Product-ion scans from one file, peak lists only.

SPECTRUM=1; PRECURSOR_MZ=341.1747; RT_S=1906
MZ|Abund %
341.176|44
331.034|5
330.044|6
329.035|9
327.078|5
309.158|15
309.122|15
298.119|6
297.115|26
295.104|9
286.120|20
285.113|95
284.121|20
283.100|28
274.121|15
273.113|82
272.106|23
271.098|32
255.106|24
253.096|7
227.109|20
223.080|9
213.090|7
201.121|9
189.129|22
187.109|6
180.075|12
179.070|100
175.115|10
167.079|7
166.061|12
165.056|67
133.067|9
121.065|52
119.053|5
107.050|10
END
